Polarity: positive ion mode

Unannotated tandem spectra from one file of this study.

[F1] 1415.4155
m=69.0705 i=26
m=84.9604 i=56
m=97.0652 i=29
m=115.0758 i=100
m=184.0746 i=30
m=203.0359 i=11
m=295.0622 i=45
m=313.0730 i=82
m=323.0573 i=18
m=337.0730 i=19
m=341.0693 i=40
m=355.0860 i=21
m=365.0690 i=15
m=383.0772 i=28
m=401.0887 i=64
m=427.1035 i=24
m=445.1161 i=86
m=581.1676 i=44

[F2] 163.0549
m=69.0705 i=26
m=84.9604 i=56
m=97.0652 i=29
m=102.1283 i=3
m=115.0758 i=100
m=116.0787 i=4

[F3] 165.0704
m=69.0705 i=26
m=97.0652 i=29
m=115.0758 i=100
m=116.0787 i=4

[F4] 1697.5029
m=69.0705 i=26
m=84.9604 i=56
m=97.0652 i=29
m=115.0758 i=100
m=203.0359 i=11
m=295.0622 i=45
m=313.0730 i=82
m=319.0616 i=11
m=323.0573 i=18
m=337.0730 i=19
m=341.0693 i=40
m=355.0860 i=21
m=365.0690 i=15
m=383.0772 i=28
m=401.0887 i=64
m=427.1035 i=24
m=445.1161 i=86
m=581.1676 i=44

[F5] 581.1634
m=69.0705 i=26
m=97.0652 i=29
m=115.0758 i=100
m=203.0359 i=11
m=295.0622 i=45
m=313.0730 i=82
m=319.0616 i=11
m=323.0573 i=18
m=337.0730 i=19
m=341.0693 i=40
m=355.0860 i=21
m=365.0690 i=15
m=383.0772 i=28
m=401.0887 i=64
m=423.0714 i=10
m=427.1035 i=24
m=445.1161 i=86
m=581.1676 i=44

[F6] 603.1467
m=69.0705 i=26
m=97.0652 i=29
m=115.0758 i=100
m=203.0359 i=11
m=295.0622 i=45
m=313.0730 i=82
m=319.0616 i=11
m=323.0573 i=18
m=337.0730 i=19
m=341.0693 i=40
m=355.0860 i=21
m=365.0690 i=15
m=383.0772 i=28
m=401.0887 i=64
m=423.0714 i=10
m=427.1035 i=24
m=445.1161 i=86
m=581.1676 i=44

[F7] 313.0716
m=69.0705 i=26
m=97.0652 i=29
m=115.0758 i=100
m=116.0787 i=4
m=203.0359 i=11
m=245.0457 i=3
m=267.0654 i=5
m=295.0622 i=45
m=309.0771 i=5
m=313.0730 i=82

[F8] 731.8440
m=90.9770 i=100
m=106.9513 i=11
m=158.9652 i=32
m=174.9393 i=2
m=216.9246 i=3

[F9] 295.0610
m=69.0705 i=26
m=97.0652 i=29
m=115.0758 i=100
m=116.0787 i=4
m=203.0359 i=11
m=245.0457 i=3
m=267.0654 i=5
m=295.0622 i=45

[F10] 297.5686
m=69.0705 i=27
m=97.0652 i=28
m=115.0759 i=100
m=116.0788 i=3
m=203.0354 i=11
m=267.0658 i=4
m=295.0622 i=44

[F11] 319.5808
m=69.0705 i=26
m=97.0652 i=29
m=115.0758 i=100
m=116.0787 i=4
m=203.0359 i=11
m=245.0457 i=3
m=267.0654 i=5
m=295.0622 i=45
m=309.0771 i=5
m=313.0730 i=82

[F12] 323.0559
m=69.0705 i=26
m=84.9604 i=56
m=97.0652 i=29
m=102.1283 i=3
m=115.0758 i=100
m=116.0787 i=4
m=203.0359 i=11
m=245.0457 i=3
m=267.0654 i=5
m=295.0622 i=45
m=309.0771 i=5
m=313.0730 i=82
m=319.0616 i=11
m=323.0573 i=18

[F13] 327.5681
m=69.0705 i=27
m=84.9604 i=55
m=97.0652 i=28
m=102.1283 i=3
m=115.0759 i=100
m=116.0788 i=3
m=203.0354 i=11
m=267.0658 i=4
m=295.0622 i=44
m=309.0772 i=4
m=313.0731 i=83
m=319.0616 i=9
m=323.0577 i=19

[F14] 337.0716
m=69.0705 i=26
m=97.0652 i=29
m=102.1283 i=3
m=115.0758 i=100
m=116.0787 i=4
m=203.0359 i=11
m=245.0457 i=3
m=267.0654 i=5
m=295.0622 i=45
m=309.0771 i=5
m=313.0730 i=82
m=319.0616 i=11
m=323.0573 i=18
m=337.0730 i=19

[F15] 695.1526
m=69.0705 i=27
m=84.9604 i=55
m=97.0652 i=28
m=115.0759 i=100
m=203.0354 i=11
m=295.0622 i=44
m=313.0731 i=83
m=323.0577 i=19
m=337.0739 i=26
m=341.0695 i=39
m=355.0864 i=27
m=365.0687 i=15
m=383.0773 i=28
m=401.0885 i=66
m=423.0723 i=10
m=427.1037 i=23
m=445.1161 i=85
m=581.1677 i=46

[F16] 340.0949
m=69.0705 i=26
m=97.0652 i=29
m=115.0758 i=100
m=116.0787 i=4
m=203.0359 i=11
m=245.0457 i=3
m=267.0654 i=5
m=295.0622 i=45
m=309.0771 i=5
m=313.0730 i=82
m=319.0616 i=11
m=323.0573 i=18
m=337.0730 i=19

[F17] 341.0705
m=69.0705 i=26
m=84.9604 i=56
m=97.0652 i=29
m=102.1283 i=3
m=115.0758 i=100
m=116.0787 i=4
m=184.0746 i=30
m=203.0359 i=11
m=245.0457 i=3
m=267.0654 i=5
m=295.0622 i=45
m=309.0771 i=5
m=313.0730 i=82
m=319.0616 i=11
m=323.0573 i=18
m=337.0730 i=19
m=339.0875 i=6
m=341.0693 i=40

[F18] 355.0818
m=69.0705 i=26
m=97.0652 i=29
m=115.0758 i=100
m=116.0787 i=4
m=203.0359 i=11
m=245.0457 i=3
m=267.0654 i=5
m=295.0622 i=45
m=309.0771 i=5
m=313.0730 i=82
m=319.0616 i=11
m=323.0573 i=18
m=337.0730 i=19
m=339.0875 i=6
m=341.0693 i=40
m=355.0860 i=21

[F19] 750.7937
m=90.9770 i=100
m=96.9226 i=8
m=106.9513 i=11
m=158.9652 i=28
m=174.9395 i=2
m=216.9246 i=13
m=218.9218 i=3
m=226.9533 i=46
m=232.8985 i=3
m=242.9272 i=7

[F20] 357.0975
m=69.0705 i=26
m=97.0652 i=29
m=115.0758 i=100
m=116.0787 i=4
m=203.0359 i=11
m=245.0457 i=3
m=267.0654 i=5
m=295.0622 i=45
m=309.0771 i=5
m=313.0730 i=82
m=319.0616 i=11
m=323.0573 i=18
m=337.0730 i=19
m=339.0875 i=6
m=341.0693 i=40
m=355.0860 i=21
m=357.0979 i=5

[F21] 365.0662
m=69.0705 i=26
m=97.0652 i=29
m=115.0758 i=100
m=116.0787 i=4
m=203.0359 i=11
m=245.0457 i=3
m=267.0654 i=5
m=295.0622 i=45
m=309.0771 i=5
m=313.0730 i=82
m=319.0616 i=11
m=323.0573 i=18
m=337.0730 i=19
m=339.0875 i=6
m=341.0693 i=40
m=355.0860 i=21
m=357.0979 i=5
m=365.0690 i=15

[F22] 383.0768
m=69.0705 i=26
m=97.0652 i=29
m=115.0758 i=100
m=116.0787 i=4
m=203.0359 i=11
m=267.0654 i=5
m=295.0622 i=45
m=309.0771 i=5
m=313.0730 i=82
m=319.0616 i=11
m=323.0573 i=18
m=337.0730 i=19
m=339.0875 i=6
m=341.0693 i=40
m=355.0860 i=21
m=357.0979 i=5
m=365.0690 i=15
m=383.0772 i=28

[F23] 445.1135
m=69.0705 i=26
m=97.0652 i=29
m=115.0758 i=100
m=203.0359 i=11
m=295.0622 i=45
m=313.0730 i=82
m=319.0616 i=11
m=323.0573 i=18
m=337.0730 i=19
m=339.0875 i=6
m=341.0693 i=40
m=355.0860 i=21
m=365.0690 i=15
m=383.0772 i=28
m=401.0887 i=64
m=423.0714 i=10
m=427.1035 i=24
m=445.1161 i=86

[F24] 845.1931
m=69.0705 i=26
m=97.0652 i=29
m=115.0758 i=100
m=203.0359 i=11
m=295.0622 i=45
m=313.0730 i=82
m=319.0616 i=11
m=323.0573 i=18
m=337.0730 i=19
m=341.0693 i=40
m=355.0860 i=21
m=365.0690 i=15
m=383.0772 i=28
m=401.0887 i=64
m=423.0714 i=10
m=427.1035 i=24
m=445.1161 i=86
m=581.1676 i=44

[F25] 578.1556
m=69.0705 i=26
m=97.0652 i=29
m=115.0758 i=100
m=203.0359 i=11
m=295.0622 i=45
m=313.0730 i=82
m=319.0616 i=11
m=323.0573 i=18
m=337.0730 i=19
m=339.0875 i=6
m=341.0693 i=40
m=355.0860 i=21
m=365.0690 i=15
m=383.0772 i=28
m=401.0887 i=64
m=423.0714 i=10
m=427.1035 i=24
m=445.1161 i=86

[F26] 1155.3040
m=69.0705 i=26
m=84.9604 i=56
m=97.0652 i=29
m=115.0758 i=100
m=203.0359 i=11
m=295.0622 i=45
m=313.0730 i=82
m=319.0616 i=11
m=323.0573 i=18
m=337.0730 i=19
m=341.0693 i=40
m=355.0860 i=21
m=365.0690 i=15
m=383.0772 i=28
m=401.0887 i=64
m=427.1035 i=24
m=445.1161 i=86
m=581.1676 i=44

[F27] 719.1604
m=69.0705 i=26
m=97.0652 i=29
m=115.0758 i=100
m=203.0359 i=11
m=295.0622 i=45
m=313.0730 i=82
m=319.0616 i=11
m=323.0573 i=18
m=337.0730 i=19
m=341.0693 i=40
m=355.0860 i=21
m=365.0690 i=15
m=383.0772 i=28
m=401.0887 i=64
m=423.0714 i=10
m=427.1035 i=24
m=445.1161 i=86
m=581.1676 i=44

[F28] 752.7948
m=90.9770 i=100
m=96.9226 i=8
m=106.9513 i=11
m=158.9652 i=28
m=174.9395 i=2
m=216.9246 i=13
m=218.9218 i=3
m=226.9533 i=46
m=232.8985 i=3
m=242.9272 i=7

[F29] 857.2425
m=69.0705 i=26
m=97.0652 i=29
m=115.0758 i=100
m=203.0359 i=11
m=295.0622 i=45
m=313.0730 i=82
m=319.0616 i=11
m=323.0573 i=18
m=337.0730 i=19
m=341.0693 i=40
m=355.0860 i=21
m=365.0690 i=15
m=383.0772 i=28
m=401.0887 i=64
m=423.0714 i=10
m=427.1035 i=24
m=445.1161 i=86
m=581.1676 i=44

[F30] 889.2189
m=69.0705 i=26
m=97.0652 i=29
m=115.0758 i=100
m=203.0359 i=11
m=295.0622 i=45
m=313.0730 i=82
m=319.0616 i=11
m=323.0573 i=18
m=337.0730 i=19
m=341.0693 i=40
m=355.0860 i=21
m=365.0690 i=15
m=383.0772 i=28
m=401.0887 i=64
m=423.0714 i=10
m=427.1035 i=24
m=445.1161 i=86
m=581.1676 i=44

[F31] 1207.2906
m=69.0706 i=29
m=97.0652 i=28
m=115.0758 i=100
m=203.0355 i=11
m=295.0621 i=43
m=313.0729 i=79
m=319.0626 i=9
m=323.0575 i=19
m=337.0728 i=25
m=341.0692 i=39
m=355.0860 i=21
m=365.0693 i=14
m=383.0767 i=27
m=401.0887 i=59
m=423.0704 i=10
m=427.1042 i=21
m=445.1159 i=73
m=581.1680 i=42

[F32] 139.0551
m=69.0706 i=29
m=84.9605 i=61
m=97.0652 i=28
m=102.1282 i=3
m=115.0758 i=100
m=116.0788 i=2

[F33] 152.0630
m=69.0706 i=29
m=97.0652 i=28
m=115.0758 i=100
m=116.0788 i=2

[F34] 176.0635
m=69.0706 i=29
m=84.9605 i=61
m=97.0652 i=28
m=102.1282 i=3
m=115.0758 i=100
m=116.0788 i=2

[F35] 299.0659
m=69.0706 i=29
m=97.0652 i=28
m=115.0758 i=100
m=116.0788 i=2
m=203.0355 i=11
m=245.0452 i=3
m=267.0655 i=5
m=295.0621 i=43

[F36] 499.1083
m=69.0706 i=29
m=84.9605 i=61
m=97.0652 i=28
m=115.0758 i=100
m=203.0355 i=11
m=295.0621 i=43
m=313.0729 i=79
m=319.0626 i=9
m=323.0575 i=19
m=337.0728 i=25
m=341.0692 i=39
m=355.0860 i=21
m=365.0693 i=14
m=383.0767 i=27
m=401.0887 i=59
m=423.0704 i=10
m=427.1042 i=21
m=445.1159 i=73

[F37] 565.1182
m=69.0706 i=29
m=97.0652 i=28
m=115.0758 i=100
m=203.0355 i=11
m=295.0621 i=43
m=309.0766 i=5
m=313.0729 i=79
m=319.0626 i=9
m=323.0575 i=19
m=337.0728 i=25
m=341.0692 i=39
m=355.0860 i=21
m=365.0693 i=14
m=383.0767 i=27
m=401.0887 i=59
m=423.0704 i=10
m=427.1042 i=21
m=445.1159 i=73

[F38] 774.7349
m=90.9771 i=100
m=96.9225 i=24
m=106.9514 i=11
m=150.0148 i=3
m=158.9653 i=22
m=174.9395 i=2
m=216.9246 i=22
m=218.9217 i=5
m=226.9533 i=30
m=232.8985 i=6
m=242.9270 i=5

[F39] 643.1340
m=69.0706 i=29
m=97.0652 i=28
m=115.0758 i=100
m=203.0355 i=11
m=295.0621 i=43
m=313.0729 i=79
m=319.0626 i=9
m=323.0575 i=19
m=337.0728 i=25
m=341.0692 i=39
m=355.0860 i=21
m=365.0693 i=14
m=383.0767 i=27
m=401.0887 i=59
m=423.0704 i=10
m=427.1042 i=21
m=445.1159 i=73
m=581.1680 i=42

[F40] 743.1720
m=69.0706 i=29
m=97.0652 i=28
m=115.0758 i=100
m=203.0355 i=11
m=295.0621 i=43
m=313.0729 i=79
m=319.0626 i=9
m=323.0575 i=19
m=337.0728 i=25
m=341.0692 i=39
m=355.0860 i=21
m=365.0693 i=14
m=383.0767 i=27
m=401.0887 i=59
m=423.0704 i=10
m=427.1042 i=21
m=445.1159 i=73
m=581.1680 i=42

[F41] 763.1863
m=69.0706 i=29
m=97.0652 i=28
m=115.0758 i=100
m=203.0355 i=11
m=295.0621 i=43
m=313.0729 i=79
m=319.0626 i=9
m=323.0575 i=19
m=337.0728 i=25
m=341.0692 i=39
m=355.0860 i=21
m=365.0693 i=14
m=383.0767 i=27
m=401.0887 i=59
m=423.0704 i=10
m=427.1042 i=21
m=445.1159 i=73
m=581.1680 i=42

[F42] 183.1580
m=69.0705 i=31
m=97.0652 i=33
m=115.0760 i=100

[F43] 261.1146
m=69.0705 i=31
m=97.0652 i=33
m=115.0760 i=100
m=203.0350 i=11

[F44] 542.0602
m=69.0706 i=30
m=97.0651 i=31
m=115.0758 i=100
m=203.0352 i=12
m=295.0623 i=44
m=313.0730 i=83
m=319.0627 i=9
m=323.0580 i=20
m=337.0737 i=20
m=339.0864 i=5
m=341.0694 i=42
m=355.0865 i=28
m=365.0694 i=14
m=383.0771 i=26
m=401.0889 i=56
m=423.0701 i=11
m=427.1047 i=20
m=445.1158 i=67

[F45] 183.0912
m=69.0706 i=33
m=84.9605 i=96
m=97.0654 i=34
m=102.1283 i=6
m=115.0760 i=100
m=116.0786 i=2

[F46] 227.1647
m=69.0706 i=33
m=84.9605 i=96
m=97.0654 i=34
m=102.1283 i=6
m=115.0760 i=100
m=116.0786 i=2
m=203.0352 i=10

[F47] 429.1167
m=84.9605 i=100
m=102.1283 i=6
m=184.0742 i=59

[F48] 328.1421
m=57.0708 i=100
m=70.0659 i=38
m=71.0864 i=13
m=88.0763 i=71
m=97.0654 i=52
m=106.0873 i=2

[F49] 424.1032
m=57.0708 i=38
m=70.0659 i=19
m=84.9604 i=100
m=88.0763 i=27
m=89.0602 i=2
m=238.1094 i=5
m=268.1212 i=2

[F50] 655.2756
m=57.0708 i=86
m=69.0707 i=88
m=88.0763 i=61
m=89.0602 i=5
m=97.0654 i=45
m=106.0873 i=2
m=115.0760 i=100
m=238.1094 i=11
m=268.1212 i=5
m=295.0618 i=38
m=313.0728 i=77
m=341.0684 i=38

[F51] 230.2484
m=57.0711 i=100
m=102.1283 i=18

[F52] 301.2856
m=57.0711 i=100
m=69.0706 i=40
m=71.0861 i=12
m=88.0764 i=68
m=89.0606 i=6
m=185.0785 i=5

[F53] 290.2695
m=57.0709 i=100
m=97.0655 i=27
m=102.1285 i=20
m=115.0760 i=64

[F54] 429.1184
m=57.0710 i=30
m=84.9604 i=100
m=102.1282 i=5

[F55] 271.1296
m=57.0709 i=24
m=84.9604 i=100
m=86.0970 i=2
m=102.1286 i=6

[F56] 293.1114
m=57.0709 i=100
m=102.1286 i=25

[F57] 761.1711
m=57.0707 i=20
m=84.9604 i=100

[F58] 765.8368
m=90.9770 i=100
m=106.9513 i=11
m=158.9652 i=32
m=174.9393 i=2
m=242.9272 i=9

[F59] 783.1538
m=57.0707 i=18
m=84.9604 i=100
m=89.0603 i=2
m=102.1282 i=5

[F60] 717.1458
m=84.9604 i=100
m=89.0603 i=2
m=184.0736 i=81
m=185.0784 i=2

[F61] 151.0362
m=67.0550 i=3
m=84.9604 i=100
m=89.0607 i=2
m=95.0495 i=50
m=96.0537 i=3
m=111.0443 i=5
m=123.0448 i=33
m=138.0534 i=7
m=139.0712 i=2
m=140.0470 i=31

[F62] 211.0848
m=57.0708 i=15
m=84.9604 i=100
m=95.0495 i=50
m=96.0537 i=3
m=111.0443 i=5
m=113.0601 i=6
m=123.0448 i=33
m=127.0758 i=3
m=138.0534 i=8
m=140.0470 i=31
m=153.0245 i=7
m=154.0511 i=4
m=155.0706 i=31
m=168.0426 i=35
m=181.0376 i=10
m=183.0664 i=47
m=196.0626 i=18
m=198.0797 i=13

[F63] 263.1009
m=57.0708 i=15
m=84.9604 i=100
m=95.0495 i=50
m=111.0443 i=5
m=113.0601 i=6
m=123.0448 i=33
m=127.0758 i=3
m=138.0534 i=8
m=140.0470 i=31
m=153.0245 i=7
m=154.0511 i=4
m=155.0706 i=31
m=168.0426 i=35
m=181.0376 i=10
m=183.0664 i=47
m=196.0626 i=18
m=198.0797 i=13
m=241.1186 i=5

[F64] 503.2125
m=57.0710 i=14
m=84.9604 i=100
m=95.0495 i=45
m=111.0440 i=5
m=113.0606 i=7
m=123.0447 i=30
m=127.0761 i=5
m=138.0524 i=8
m=140.0468 i=28
m=153.0210 i=11
m=153.0410 i=5
m=155.0705 i=31
m=168.0430 i=33
m=181.0373 i=10
m=183.0663 i=45
m=196.0628 i=17
m=198.0795 i=12
m=241.1191 i=5

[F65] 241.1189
m=95.0495 i=99
m=96.0535 i=8
m=111.0440 i=12
m=113.0606 i=14
m=123.0447 i=67
m=127.0761 i=10
m=138.0524 i=18
m=140.0468 i=62
m=153.0210 i=14
m=153.0326 i=21
m=154.0517 i=9
m=155.0705 i=68
m=168.0430 i=73
m=181.0373 i=22
m=183.0663 i=100
m=196.0628 i=37
m=198.0795 i=27
m=241.1191 i=11

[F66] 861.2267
m=57.0708 i=16
m=84.9603 i=100
m=89.0605 i=2
m=102.1284 i=5
m=169.0471 i=2
m=184.0736 i=82
m=185.0783 i=2

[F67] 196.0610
m=84.9604 i=100
m=95.0495 i=45
m=102.1284 i=5
m=111.0440 i=5
m=113.0606 i=7
m=123.0447 i=30
m=127.0761 i=5
m=138.0524 i=8
m=140.0468 i=28
m=153.0210 i=6
m=153.0326 i=9
m=154.0517 i=4
m=155.0705 i=31
m=168.0430 i=33
m=181.0373 i=10
m=183.0663 i=45
m=184.0735 i=86
m=196.0628 i=17

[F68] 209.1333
m=57.0710 i=53
m=71.0655 i=3
m=84.0451 i=59
m=89.0603 i=100
m=102.1286 i=40
m=112.0899 i=18
m=133.0872 i=35

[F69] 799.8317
m=90.9770 i=100
m=106.9513 i=11
m=158.9652 i=32
m=174.9393 i=2
m=216.9246 i=3
m=242.9272 i=9

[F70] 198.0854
m=57.0710 i=14
m=84.9604 i=100
m=95.0495 i=45
m=102.1284 i=5
m=111.0440 i=5
m=113.0606 i=7
m=123.0447 i=30
m=127.0761 i=5
m=138.0524 i=8
m=140.0468 i=28
m=153.0210 i=11
m=153.0410 i=5
m=154.0517 i=4
m=155.0705 i=31
m=168.0430 i=33
m=181.0373 i=10
m=183.0663 i=45
m=196.0628 i=17

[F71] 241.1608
m=57.0710 i=14
m=84.9604 i=100
m=95.0495 i=45
m=102.1284 i=5
m=111.0440 i=5
m=113.0606 i=7
m=123.0447 i=26
m=138.0524 i=6
m=140.0468 i=28
m=153.0210 i=6
m=153.0410 i=5
m=155.0705 i=31
m=168.0430 i=33
m=181.0373 i=10
m=183.0663 i=45
m=184.0735 i=86
m=196.0628 i=17
m=198.0795 i=12

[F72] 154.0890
m=84.9604 i=100
m=86.0973 i=2
m=89.0604 i=2
m=95.0495 i=35
m=102.1285 i=6
m=123.0447 i=22
m=127.0757 i=4
m=140.0466 i=23

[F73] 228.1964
m=84.9604 i=100
m=95.0495 i=35
m=113.0602 i=5
m=123.0447 i=24
m=127.0757 i=4
m=138.0532 i=5
m=140.0466 i=23
m=153.0358 i=3
m=154.0511 i=4
m=155.0705 i=23
m=168.0427 i=26
m=181.0380 i=5
m=183.0663 i=32
m=196.0626 i=13
m=198.0796 i=7

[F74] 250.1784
m=67.0548 i=5
m=95.0495 i=100
m=96.0542 i=6
m=113.0602 i=15
m=123.0447 i=69
m=127.0757 i=12
m=138.0532 i=13
m=140.0466 i=66
m=153.0358 i=20
m=154.0511 i=11
m=155.0705 i=66
m=156.0742 i=4
m=168.0427 i=74
m=169.0486 i=4
m=181.0380 i=14
m=183.0663 i=90
m=196.0626 i=37
m=198.0796 i=20
